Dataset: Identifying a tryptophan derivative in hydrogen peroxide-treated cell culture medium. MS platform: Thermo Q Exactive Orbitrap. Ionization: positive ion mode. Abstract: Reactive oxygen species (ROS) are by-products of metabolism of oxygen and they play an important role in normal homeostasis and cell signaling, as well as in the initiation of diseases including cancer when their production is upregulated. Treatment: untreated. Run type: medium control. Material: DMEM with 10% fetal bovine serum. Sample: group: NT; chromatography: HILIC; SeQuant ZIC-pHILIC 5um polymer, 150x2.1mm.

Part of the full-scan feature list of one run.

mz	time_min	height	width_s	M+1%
356.605	13.99	3.5e4	11	69
185.076	14.02	3.6e5	31	11
243.638	14.02	1.3e5	14	22
243.140	14.02	1.2e5	16	-
238.037	14.02	3.7e4	10	-
277.127	14.02	3.7e4	33	-
356.107	14.02	3.3e4	10	-
184.027	14.04	8.8e4	14	-
638.135	14.04	6.4e4	14	-
214.098	14.04	6.3e4	41	-
194.084	14.04	6.1e4	60	-
734.105	14.04	4.5e4	20	-
105.074	14.04	2.8e4	148	-
258.109	14.06	2.8e5	37	-
212.150	14.06	1.4e5	22	-
184.118	14.06	8.4e4	22	-
419.314	14.06	5.7e4	636	-
196.039	14.06	3.6e4	20	-
102.103	14.06	3.0e4	20	-
259.659	14.06	2.8e4	10	-
485.112	14.09	2.2e5	12	-
278.099	14.09	1.1e5	13	-
309.576	14.09	7.9e4	12	33
307.179	14.09	4.3e4	13	-
338.537	14.09	4.2e4	16	-
635.126	14.09	3.8e4	13	-
311.095	14.09	3.8e4	10	-
327.053	14.09	3.1e4	21	-
619.147	14.09	2.8e4	16	-
970.212	14.09	2.8e4	9	102
676.068	14.12	1.4e5	12	-
678.064	14.12	1.4e5	12	-
276.065	14.12	1.3e5	12	19
162.984	14.12	1.2e5	144	-
279.096	14.12	6.4e4	12	-
164.981	14.12	6.0e4	150	-
613.876	14.12	5.8e4	9	-
614.873	14.12	5.5e4	9	36
652.101	14.12	4.0e4	13	66
636.124	14.12	3.9e4	17	-
76.957	14.12	3.7e4	12	-
340.052	14.12	3.6e4	13	-
921.728	14.12	3.4e4	10	90
270.065	14.12	3.3e4	12	-
292.141	14.12	3.1e4	13	-
625.141	14.12	3.0e4	12	98
981.700	14.12	2.9e4	10	61
636.137	14.14	2.7e5	16	-
637.135	14.14	2.6e5	16	-
300.644	14.14	2.2e5	60	-
677.066	14.14	1.6e5	12	-
713.119	14.14	1.5e5	16	39
484.115	14.14	1.5e5	12	-
130.050	14.14	1.1e5	18	-
679.064	14.14	1.1e5	12	-
635.140	14.14	1.0e5	16	-
680.064	14.14	9.5e4	10	57
299.068	14.14	8.5e4	12	20
275.566	14.14	8.1e4	13	-
312.099	14.14	7.4e4	13	-
659.142	14.14	7.4e4	12	29
658.145	14.14	7.3e4	13	-
277.102	14.14	7.3e4	13	-
259.160	14.14	6.8e4	18	-
675.070	14.14	6.7e4	12	-
615.428	14.14	6.3e4	12	31
614.429	14.14	6.2e4	10	-
355.073	14.14	6.2e4	13	-
298.569	14.14	6.1e4	13	-
711.125	14.14	5.8e4	17	-
85.042	14.14	5.0e4	20	-
166.980	14.14	4.9e4	24	-
84.045	14.14	4.8e4	29	-
339.535	14.14	4.5e4	14	49
121.958	14.14	4.1e4	20	-
486.109	14.14	4.0e4	12	46
623.192	14.14	3.7e4	12	-
539.123	14.14	3.6e4	13	-
157.028	14.14	3.4e4	24	-
646.111	14.14	3.4e4	13	42
318.565	14.14	3.3e4	16	-
82.014	14.14	3.2e4	32	-
215.094	14.14	3.2e4	24	-
123.955	14.14	3.1e4	7	-
657.148	14.14	2.9e4	10	-
243.060	14.14	2.8e4	8	-
712.122	14.17	1.7e5	16	-
307.678	14.17	1.3e5	12	-
308.177	14.17	1.2e5	12	44
307.985	14.17	9.0e4	10	-
307.486	14.17	9.0e4	10	-
294.154	14.17	8.1e4	451	-
184.119	14.17	8.0e4	12	-
326.554	14.17	4.6e4	18	-
614.884	14.17	4.4e4	6	-
228.195	14.17	4.4e4	574	-
380.190	14.17	4.1e4	31	-
613.887	14.17	4.1e4	6	-
339.036	14.17	4.1e4	14	-
735.103	14.17	3.9e4	21	-
194.117	14.17	3.3e4	54	-
270.563	14.17	2.9e4	13	-
612.126	14.17	2.8e4	14	-
149.023	14.19	3.3e4	61	-
364.268	14.19	3.1e4	31	-
212.038	14.23	1.4e5	32	8
258.662	14.23	4.2e4	25	-
278.571	14.23	3.5e4	13	-
388.607	14.26	5.4e4	16	-
264.083	14.28	7.4e4	13	-
263.086	14.28	7.4e4	13	-
557.134	14.28	5.4e4	12	-
279.568	14.28	5.1e4	15	-
265.081	14.28	4.9e4	13	-
558.130	14.28	4.5e4	14	-
157.080	14.28	3.6e4	16	-
279.070	14.30	9.3e4	16	-
250.068	14.30	8.3e4	12	-
251.065	14.30	4.9e4	12	-
249.071	14.32	6.5e4	12	-
104.088	14.37	1.4e5	13	-
309.087	14.37	9.5e4	16	-
308.090	14.37	5.9e4	11	-
148.060	14.39	1.4e5	18	-
149.057	14.39	1.2e5	20	-
224.978	14.39	8.9e4	15	-
122.006	14.39	4.6e4	15	-
240.956	14.39	4.1e4	18	-
164.920	14.39	3.9e4	14	-
198.943	14.39	3.6e4	16	-
213.095	14.39	3.1e4	11	-
128.953	14.39	2.9e4	12	-
104.126	14.41	1.4e5	11	-
106.050	14.41	4.6e4	15	-
100.025	14.41	3.1e4	27	-
223.944	14.41	2.9e4	14	-
104.126	14.46	1.5e5	7	-
176.961	14.48	1.1e5	36	-
340.027	14.48	5.9e4	35	-
178.133	14.53	9.0e4	52	-
104.049	14.55	6.6e4	7	-
104.165	14.55	6.1e4	18	-
104.088	14.57	2.9e5	5	6
366.908	14.57	4.3e4	17	-
250.017	14.57	3.0e4	12	-
244.023	14.59	2.4e5	28	9
202.996	14.59	1.9e5	28	9
137.983	14.59	1.7e5	21	-
260.000	14.59	1.3e5	29	7
218.974	14.59	9.4e4	32	-
363.014	14.59	9.1e4	12	-
465.924	14.59	7.3e4	14	16
478.008	14.59	6.6e4	9	-
593.002	14.59	6.2e4	9	-
597.958	14.59	4.0e4	12	-
230.994	14.59	3.9e4	12	-
221.007	14.59	3.8e4	29	-
707.995	14.59	3.8e4	11	-
481.902	14.59	3.0e4	14	-
712.951	14.59	2.8e4	12	-
482.964	14.62	3.8e4	12	-
104.127	14.64	3.2e5	11	-
276.963	14.64	9.3e4	24	14
292.941	14.64	6.9e4	23	-
145.013	14.64	2.8e4	106	-
252.976	14.66	1.5e5	18	-
367.970	14.66	5.4e4	16	-
391.957	14.66	5.0e4	18	-
389.106	14.66	4.5e4	16	-
470.880	14.66	4.3e4	18	-
104.087	14.68	3.0e5	5	-
104.126	14.68	2.9e5	8	8
350.931	14.68	3.8e4	17	-
396.913	14.68	3.4e4	23	-
184.119	14.70	2.8e4	22	-
212.151	14.72	8.3e4	22	7
212.039	14.72	7.2e4	38	-
257.931	14.72	5.8e4	25	-
625.006	14.72	3.3e4	28	-
467.188	14.72	3.3e4	54	-
239.138	14.74	9.9e4	669	-
262.887	14.74	7.8e4	15	-
188.115	14.74	4.2e4	12	-
322.945	14.74	3.4e4	10	-
184.028	14.74	3.3e4	23	-
318.111	14.74	3.0e4	29	-
319.095	14.74	2.8e4	34	-
82.014	14.74	2.8e4	16	-
104.088	14.77	3.1e5	5	6
142.938	14.77	2.7e5	19	-
233.914	14.77	8.9e4	227	-
224.978	14.79	1.1e5	85	-
183.965	14.79	3.9e4	44	-
198.943	14.79	3.6e4	99	-
300.973	14.79	3.4e4	33	-
104.126	14.81	2.8e5	10	-
240.956	14.81	5.3e4	62	-
120.066	14.83	2.9e5	27	3
104.088	14.83	2.7e5	7	-
148.060	14.83	1.5e5	25	-
